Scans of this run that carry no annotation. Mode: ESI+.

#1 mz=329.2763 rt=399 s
Ion m/z, rel. int.
67.059, 21
81.075, 75
93.074, 38
95.090, 100
105.074, 21
107.090, 39
109.106, 97
119.090, 24
121.105, 38
123.121, 35
131.089, 26
133.105, 33
135.121, 49
145.105, 29
147.120, 24
149.136, 21
155.111, 21
159.121, 18
161.137, 24
173.133, 16
261.224, 35
279.235, 24

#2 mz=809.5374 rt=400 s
Ion m/z, rel. int.
131.074, 67
132.078, 16
175.137, 12
351.252, 15
483.317, 16
737.504, 100
738.512, 37

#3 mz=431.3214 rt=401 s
Ion m/z, rel. int.
95.090, 12
97.106, 11
106.054, 31
109.107, 20
135.120, 13
145.065, 100
146.068, 14
149.100, 11
163.076, 21
215.181, 11
233.230, 15
251.239, 25
255.215, 15
262.145, 19
280.267, 34
307.265, 40
308.151, 39
326.274, 14
395.292, 16
411.330, 14
413.301, 17
428.256, 13

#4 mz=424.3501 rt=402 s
Ion m/z, rel. int.
85.033, 100
91.059, 15
95.091, 15
105.074, 20
107.090, 14
109.106, 18
119.091, 21
121.106, 12
122.030, 33
123.120, 14
133.105, 32
135.120, 11
144.105, 19
147.085, 10
147.120, 13
151.078, 26
161.137, 11
189.166, 24
191.109, 24
203.184, 12
335.192, 49
353.202, 30

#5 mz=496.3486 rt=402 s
Ion m/z, rel. int.
86.101, 5
104.112, 22
105.114, 2
125.004, 7
133.104, 2
184.077, 100
185.080, 9
258.114, 2
313.275, 6
409.233, 2
478.329, 4
493.294, 3
494.297, 3

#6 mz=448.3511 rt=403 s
Ion m/z, rel. int.
79.060, 6
81.075, 9
85.034, 19
93.074, 9
107.090, 8
109.105, 7
118.093, 8
121.107, 5
123.120, 10
133.107, 8
135.121, 7
137.100, 8
145.105, 6
147.120, 9
161.136, 5
165.095, 100
166.098, 21
186.021, 5
201.164, 6
445.317, 8
446.320, 6
448.346, 29

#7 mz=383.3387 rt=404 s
Ion m/z, rel. int.
81.074, 30
95.091, 30
105.073, 24
107.090, 43
109.106, 28
119.090, 23
121.105, 31
131.088, 25
133.106, 49
135.120, 34
145.105, 82
147.120, 78
157.104, 100
159.120, 71
161.136, 34
173.135, 23
199.151, 35
213.168, 30
253.196, 25
281.227, 26
335.190, 23
365.322, 54

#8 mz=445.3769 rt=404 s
Ion m/z, rel. int.
95.089, 7
107.090, 9
109.106, 12
123.120, 10
131.088, 7
133.105, 12
145.105, 10
147.119, 14
149.101, 14
151.079, 16
159.124, 16
161.136, 17
165.094, 100
166.098, 10
173.138, 8
175.117, 7
189.131, 18
199.152, 9
203.147, 7
255.213, 9
425.345, 24
426.346, 11

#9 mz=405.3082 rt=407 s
Ion m/z, rel. int.
107.090, 15
133.104, 13
145.105, 52
147.120, 14
149.136, 21
159.120, 16
161.137, 11
173.135, 10
187.150, 11
199.152, 24
201.166, 17
213.167, 19
215.182, 28
227.183, 14
309.260, 100
310.263, 20
319.245, 10
337.254, 26
355.265, 48
356.270, 10
369.281, 19
373.275, 10

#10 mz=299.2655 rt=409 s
Ion m/z, rel. int.
69.075, 20
79.059, 19
81.075, 54
83.090, 45
91.059, 20
93.074, 34
95.090, 100
97.069, 16
97.105, 40
105.074, 27
107.090, 44
109.105, 69
119.090, 33
121.105, 49
123.121, 26
133.105, 46
135.120, 46
147.121, 42
149.135, 32
161.136, 28
163.152, 25
175.151, 22

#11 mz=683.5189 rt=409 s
Ion m/z, rel. int.
293.217, 16
335.168, 15
353.180, 44
383.222, 19
673.892, 18
680.424, 51
680.936, 20
681.409, 26
681.485, 100

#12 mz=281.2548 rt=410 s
Ion m/z, rel. int.
69.075, 32
79.059, 26
81.075, 80
83.091, 65
91.058, 37
93.074, 50
95.090, 100
97.106, 38
105.074, 33
107.089, 47
109.105, 72
119.090, 42
121.104, 46
123.121, 21
133.105, 52
135.120, 31
137.100, 17
147.120, 45
149.136, 24
161.136, 26
175.151, 22
245.231, 17

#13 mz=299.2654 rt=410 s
Ion m/z, rel. int.
69.076, 20
79.059, 24
81.075, 62
83.090, 38
91.059, 16
93.074, 34
95.090, 100
97.105, 40
105.074, 22
107.090, 32
109.105, 55
119.089, 32
121.105, 51
123.121, 23
133.105, 44
135.121, 32
137.137, 12
147.121, 37
149.135, 34
161.137, 28
163.152, 14
175.151, 13

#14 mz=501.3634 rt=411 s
Ion m/z, rel. int.
103.080, 1
119.091, 1
131.073, 5
133.105, 1
173.137, 1
187.039, 1
327.193, 1
337.271, 3
350.247, 2
353.207, 1
371.216, 1
415.321, 1
443.249, 1
483.345, 1
498.368, 3
499.337, 8
499.378, 16
501.356, 100

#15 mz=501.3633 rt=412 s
Ion m/z, rel. int.
124.042, 1
149.101, 1
192.052, 1
321.137, 1
337.265, 1
371.211, 1
413.205, 1
431.214, 1
443.258, 1
445.266, 1
498.368, 3
499.305, 2
499.373, 16
501.357, 100

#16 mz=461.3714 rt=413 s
Ion m/z, rel. int.
81.075, 16
95.090, 8
109.107, 8
123.121, 9
133.104, 8
145.105, 8
147.120, 8
149.101, 15
149.136, 12
151.079, 35
165.058, 12
165.095, 100
166.096, 7
177.096, 16
187.113, 10
189.129, 8
191.108, 13
203.109, 12
205.127, 20
217.123, 11
231.142, 13
425.341, 13

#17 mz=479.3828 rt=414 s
Ion m/z, rel. int.
81.075, 5
95.090, 10
104.111, 15
109.105, 6
123.122, 9
125.004, 5
137.137, 8
149.099, 9
165.095, 100
166.099, 14
177.095, 10
184.077, 17
189.096, 6
189.133, 5
191.110, 11
203.111, 10
205.126, 24
217.125, 5
219.141, 7
231.142, 18
425.345, 13
426.345, 5

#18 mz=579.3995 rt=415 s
Ion m/z, rel. int.
135.121, 11
141.022, 48
147.121, 10
159.032, 11
161.136, 12
179.183, 8
187.152, 13
189.167, 7
201.167, 7
203.181, 7
205.197, 7
215.183, 8
241.198, 20
255.214, 21
259.209, 14
273.224, 8
283.244, 8
301.255, 7
367.338, 100
368.341, 31
385.349, 55
386.354, 18

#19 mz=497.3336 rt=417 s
Ion m/z, rel. int.
131.074, 5
479.318, 6
495.310, 100

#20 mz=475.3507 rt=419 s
Ion m/z, rel. int.
81.075, 5
95.090, 5
107.091, 6
109.105, 7
119.090, 5
121.106, 5
123.121, 5
133.105, 7
135.122, 14
147.119, 8
149.101, 7
149.137, 6
153.131, 6
165.095, 100
166.099, 9
177.094, 9
189.094, 5
191.111, 9
203.110, 10
205.127, 20
231.142, 14
243.141, 5

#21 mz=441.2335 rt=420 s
Ion m/z, rel. int.
95.090, 3
107.089, 3
109.104, 5
123.121, 4
131.091, 3
133.105, 3
135.121, 7
145.103, 4
147.120, 5
149.100, 8
151.081, 4
161.135, 4
165.094, 33
166.096, 5
177.095, 4
201.166, 3
203.110, 3
205.126, 5
231.140, 3
243.139, 3
425.343, 3
441.228, 100

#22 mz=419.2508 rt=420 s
Ion m/z, rel. int.
95.091, 12
107.090, 8
109.105, 9
119.090, 7
121.104, 5
123.121, 13
147.121, 8
151.081, 6
151.116, 7
161.135, 6
169.090, 8
181.089, 10
191.073, 7
195.106, 6
197.084, 100
198.088, 11
199.079, 5
205.090, 6
219.105, 8
231.104, 17
235.099, 13
237.113, 7

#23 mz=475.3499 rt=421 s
Ion m/z, rel. int.
81.075, 6
107.090, 5
109.106, 5
119.090, 5
121.105, 10
123.121, 6
133.106, 7
135.119, 13
147.121, 8
161.136, 5
163.116, 5
165.095, 100
166.100, 12
175.151, 6
177.093, 8
179.111, 6
191.109, 8
203.110, 10
205.126, 18
217.126, 6
231.142, 19
439.324, 6

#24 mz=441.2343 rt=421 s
Ion m/z, rel. int.
93.074, 8
95.091, 6
107.090, 8
109.104, 8
121.104, 14
133.105, 15
137.100, 10
147.120, 7
149.100, 16
151.079, 8
159.121, 7
161.140, 6
165.094, 100
166.098, 10
177.093, 6
185.135, 7
189.091, 11
189.131, 10
203.109, 16
203.144, 7
205.124, 10
231.139, 8

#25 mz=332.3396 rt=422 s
Ion m/z, rel. int.
91.059, 69
92.062, 6
133.105, 4
240.271, 100
241.275, 13

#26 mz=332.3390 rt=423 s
Ion m/z, rel. int.
91.059, 74
240.129, 2
240.272, 100
241.276, 11
332.334, 92

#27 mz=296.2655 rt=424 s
Ion m/z, rel. int.
81.074, 2
96.048, 3
98.065, 2
110.065, 23
226.258, 2
250.257, 15
251.257, 2
278.251, 100
279.256, 16

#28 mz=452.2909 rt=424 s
Ion m/z, rel. int.
81.075, 13
95.091, 18
107.089, 12
109.106, 18
119.088, 5
120.016, 32
121.000, 19
121.106, 20
123.122, 11
135.121, 15
137.136, 7
138.025, 37
147.118, 5
149.099, 8
149.136, 20
161.138, 9
162.025, 100
163.030, 6
165.094, 11
180.035, 9
205.125, 7
215.183, 5

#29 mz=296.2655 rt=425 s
Ion m/z, rel. int.
81.072, 2
93.077, 2
95.089, 4
96.050, 3
109.056, 6
109.106, 4
110.064, 24
250.255, 14
278.251, 100
279.255, 15

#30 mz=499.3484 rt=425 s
Ion m/z, rel. int.
131.083, 3
165.095, 2
173.138, 2
415.252, 6
433.264, 15
434.265, 2
451.272, 20
452.270, 3
460.294, 4
460.808, 4
467.301, 2
496.311, 18
496.819, 11
497.326, 100

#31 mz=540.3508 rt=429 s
Ion m/z, rel. int.
59.056, 40
87.049, 100
103.043, 80
117.093, 59
131.075, 36
132.102, 47
157.126, 38
175.137, 88
361.184, 67
371.238, 47
419.226, 40
477.272, 92
504.325, 75
511.333, 50
511.838, 55
535.311, 61

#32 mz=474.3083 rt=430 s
Ion m/z, rel. int.
95.090, 6
107.090, 5
121.104, 4
123.123, 4
131.074, 10
159.121, 5
165.093, 24
175.153, 5
181.082, 4
187.153, 6
194.109, 4
201.101, 10
203.109, 5
205.126, 9
205.161, 4
230.119, 6
353.199, 5
438.289, 42
438.793, 23
474.302, 100

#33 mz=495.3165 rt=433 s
Ion m/z, rel. int.
93.075, 1
98.989, 1
109.105, 1
116.072, 1
155.014, 2
165.096, 1
313.207, 1
389.219, 1
467.308, 1
477.299, 1
493.288, 1
495.309, 100

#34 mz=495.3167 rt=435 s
Ion m/z, rel. int.
98.990, 37
116.075, 24
121.110, 29
155.013, 100
165.094, 55
173.025, 22
467.311, 34
477.296, 34
493.297, 69
493.352, 35

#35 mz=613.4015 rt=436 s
Ion m/z, rel. int.
103.078, 15
117.095, 17
131.074, 86
133.088, 10
175.137, 18
189.116, 18
193.122, 6
201.100, 8
233.183, 8
237.151, 6
462.275, 13
577.375, 100
577.878, 72
578.383, 25
578.893, 6
610.364, 8
611.361, 12

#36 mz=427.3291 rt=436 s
Ion m/z, rel. int.
95.089, 4
107.090, 3
109.105, 5
123.084, 3
133.104, 2
135.120, 7
147.120, 3
149.135, 2
151.079, 100
152.083, 11
153.130, 2
165.095, 4
177.094, 4
191.109, 22
192.111, 2
203.112, 3
205.126, 8
339.224, 3
357.230, 3

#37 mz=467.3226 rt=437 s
Ion m/z, rel. int.
95.089, 3
151.083, 5
152.083, 4
167.108, 4
194.131, 10
213.094, 4
242.144, 5
317.247, 100
318.252, 15
319.259, 3
464.305, 4
465.300, 25

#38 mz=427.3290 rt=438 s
Ion m/z, rel. int.
81.073, 3
95.089, 3
109.105, 3
121.105, 3
123.084, 3
123.120, 3
135.121, 6
147.121, 3
149.138, 3
151.079, 100
152.082, 11
153.134, 2
165.094, 9
175.152, 2
177.095, 7
189.092, 2
189.166, 2
191.109, 25
192.112, 5
205.124, 13
206.129, 3
217.122, 2

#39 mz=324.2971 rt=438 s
Ion m/z, rel. int.
62.066, 14
67.060, 25
79.060, 19
81.074, 65
91.059, 15
93.074, 29
95.090, 100
98.064, 12
105.074, 18
107.090, 18
109.106, 51
119.088, 20
121.105, 25
123.120, 25
133.105, 21
135.121, 20
147.121, 16
149.136, 13
161.136, 19
175.150, 13
306.282, 83
307.267, 45

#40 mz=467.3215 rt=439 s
Ion m/z, rel. int.
147.118, 3
151.042, 3
151.080, 3
194.131, 5
201.169, 3
317.249, 37
318.248, 10
465.297, 33
467.315, 100

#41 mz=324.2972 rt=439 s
Ion m/z, rel. int.
62.067, 17
67.060, 32
69.075, 14
79.060, 24
81.075, 90
83.090, 13
91.059, 20
93.074, 30
95.090, 100
105.073, 19
107.090, 20
109.105, 59
119.089, 23
121.105, 17
123.121, 19
133.105, 24
135.121, 12
147.120, 13
161.137, 13
186.224, 32
306.282, 78
307.268, 25

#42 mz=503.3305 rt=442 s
Ion m/z, rel. int.
131.074, 20
175.137, 5
177.066, 5
192.048, 5
193.054, 7
194.111, 5
201.100, 15
230.124, 5
259.139, 5
371.238, 5
467.312, 100
467.813, 60
468.315, 28
475.310, 5
500.352, 14
501.351, 31

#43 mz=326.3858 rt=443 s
Ion m/z, rel. int.
67.058, 2
81.075, 11
95.091, 8
97.106, 2
109.105, 6
121.105, 3
123.119, 4
184.209, 8
186.225, 100
187.229, 13
306.281, 5
307.271, 2

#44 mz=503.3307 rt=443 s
Ion m/z, rel. int.
103.080, 6
118.101, 4
122.031, 24
131.074, 14
143.087, 4
153.096, 4
155.086, 5
157.110, 6
164.041, 6
185.134, 4
201.099, 6
223.132, 4
230.119, 6
467.267, 7
467.311, 100
467.811, 57
468.315, 25
500.341, 8
500.379, 10
501.353, 31

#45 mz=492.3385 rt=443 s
Ion m/z, rel. int.
95.091, 15
103.080, 15
117.094, 16
131.075, 100
133.102, 13
155.014, 15
161.134, 15
165.094, 32
175.135, 18
205.126, 25
255.156, 20
327.186, 22
331.214, 15
345.198, 21
385.223, 15
403.232, 26
411.249, 16
447.295, 15
461.273, 24
489.322, 30

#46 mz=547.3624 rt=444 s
Ion m/z, rel. int.
87.048, 45
103.043, 39
104.110, 30
115.079, 42
117.095, 100
131.077, 29
132.107, 21
157.109, 26
157.126, 44
175.137, 73
184.077, 75
236.077, 60
317.159, 26
375.199, 46
433.244, 26
491.279, 41
508.350, 32
509.345, 21
511.845, 20
518.351, 26
523.336, 24
545.350, 23

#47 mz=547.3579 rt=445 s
Ion m/z, rel. int.
87.049, 50
99.086, 59
103.042, 66
104.110, 52
108.091, 48
117.096, 69
131.075, 44
175.137, 34
184.076, 100
236.077, 83
375.202, 59
376.202, 31
389.254, 41
433.247, 66
518.339, 36
518.840, 52
545.364, 39

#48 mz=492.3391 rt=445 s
Ion m/z, rel. int.
105.076, 16
131.074, 100
132.081, 23
161.134, 19
165.093, 46
205.125, 26
461.284, 19

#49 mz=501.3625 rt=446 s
Ion m/z, rel. int.
87.050, 2
117.094, 2
131.088, 1
147.122, 1
157.127, 1
175.137, 1
337.268, 2
467.229, 1
467.312, 6
467.810, 4
498.323, 2
498.365, 2
499.342, 8
499.372, 9
501.356, 100

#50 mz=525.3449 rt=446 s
Ion m/z, rel. int.
99.084, 32
104.113, 26
147.121, 30
159.116, 35
184.078, 100
341.307, 26
353.297, 30
389.216, 60
447.260, 53
496.334, 88
496.840, 72
497.345, 28
505.300, 43
523.273, 26
523.359, 44

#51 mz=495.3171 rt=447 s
Ion m/z, rel. int.
131.074, 2
145.104, 1
151.117, 1
155.012, 1
187.079, 1
403.232, 2
479.358, 2
492.282, 1
493.296, 4
495.310, 100

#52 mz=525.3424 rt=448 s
Ion m/z, rel. int.
117.096, 49
175.138, 38
184.076, 63
313.201, 32
341.304, 59
383.182, 26
389.216, 43
496.336, 100
496.834, 57
505.314, 31
523.334, 25

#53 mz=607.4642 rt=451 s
Ion m/z, rel. int.
117.095, 1
131.074, 4
137.101, 1
165.094, 27
166.098, 3
175.134, 1
177.131, 1
189.114, 1
205.122, 1
293.210, 3
294.214, 1
337.237, 33
338.240, 7
429.380, 1
569.361, 2
569.861, 1
605.374, 6
605.875, 3
607.455, 100

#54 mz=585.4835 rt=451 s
Ion m/z, rel. int.
95.089, 12
109.105, 9
123.122, 8
131.074, 13
135.120, 10
137.137, 8
161.136, 9
165.131, 8
175.150, 5
217.197, 7
235.209, 8
243.213, 9
253.218, 10
261.225, 31
279.234, 100
280.238, 21
297.246, 28
298.249, 6
547.347, 9
567.463, 10
583.358, 34
583.862, 19

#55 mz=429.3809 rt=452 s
Ion m/z, rel. int.
95.090, 4
105.072, 4
109.106, 7
121.104, 4
123.120, 5
135.119, 5
137.100, 4
147.120, 4
149.137, 8
151.076, 5
159.119, 4
161.135, 11
165.094, 100
166.098, 13
175.153, 7
177.094, 4
201.166, 4
203.183, 4
205.124, 5
215.187, 4
257.231, 6
427.359, 6

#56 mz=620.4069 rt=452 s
Ion m/z, rel. int.
87.051, 13
108.089, 14
115.078, 17
117.094, 56
131.074, 36
157.127, 25
175.135, 39
233.174, 23
393.972, 18
413.975, 17
415.972, 17
455.989, 17
475.997, 15
478.000, 41
540.007, 100
558.018, 39
579.345, 19
584.388, 47
584.886, 45
585.389, 25
591.396, 25
617.427, 24

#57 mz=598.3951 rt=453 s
Ion m/z, rel. int.
87.049, 36
89.066, 25
103.042, 50
108.089, 26
115.080, 25
117.096, 100
131.075, 45
137.111, 26
157.128, 38
163.100, 23
175.135, 91
233.181, 26
313.204, 29
337.258, 28
361.186, 22
457.330, 24
462.269, 76
562.370, 57
562.880, 41
569.380, 34
569.882, 24
595.303, 23

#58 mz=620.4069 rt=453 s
Ion m/z, rel. int.
87.048, 40
99.084, 27
103.044, 47
108.091, 40
117.093, 62
131.073, 26
137.112, 20
157.125, 31
175.136, 46
233.177, 20
289.127, 17
347.168, 23
475.989, 25
477.988, 39
540.007, 100
558.019, 29
579.329, 17
584.379, 35
591.395, 22
591.897, 34
592.389, 17
617.431, 20

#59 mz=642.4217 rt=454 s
Ion m/z, rel. int.
89.063, 33
103.042, 61
108.091, 78
117.094, 100
133.089, 51
165.099, 29
175.137, 70
196.137, 49
214.144, 42
215.150, 28
233.177, 49
391.201, 40
447.295, 29
449.231, 30
469.368, 67
565.320, 38
606.898, 56
613.402, 74
613.906, 30
614.408, 59
624.371, 29
640.403, 30

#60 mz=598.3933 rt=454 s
Ion m/z, rel. int.
87.050, 54
99.084, 33
103.044, 50
108.089, 26
115.081, 42
117.096, 100
157.126, 39
175.137, 68
233.179, 25
313.202, 26
337.255, 40
361.186, 35
419.223, 40
457.333, 27
462.266, 35
463.269, 27
477.269, 25
562.363, 29
569.378, 90
569.878, 38
594.360, 24
595.298, 32

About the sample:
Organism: Mus musculus
Instrument: impact
Health: healthy
Infection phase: post
Method: LC-MS C18 positive ESI, maXis Impact
Treatment: uninfected control
Extract: 50% methanol
Material: feces
Latitude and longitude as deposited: 32.84 N, 117.26 W
Time: day 14 post-infection
MassIVE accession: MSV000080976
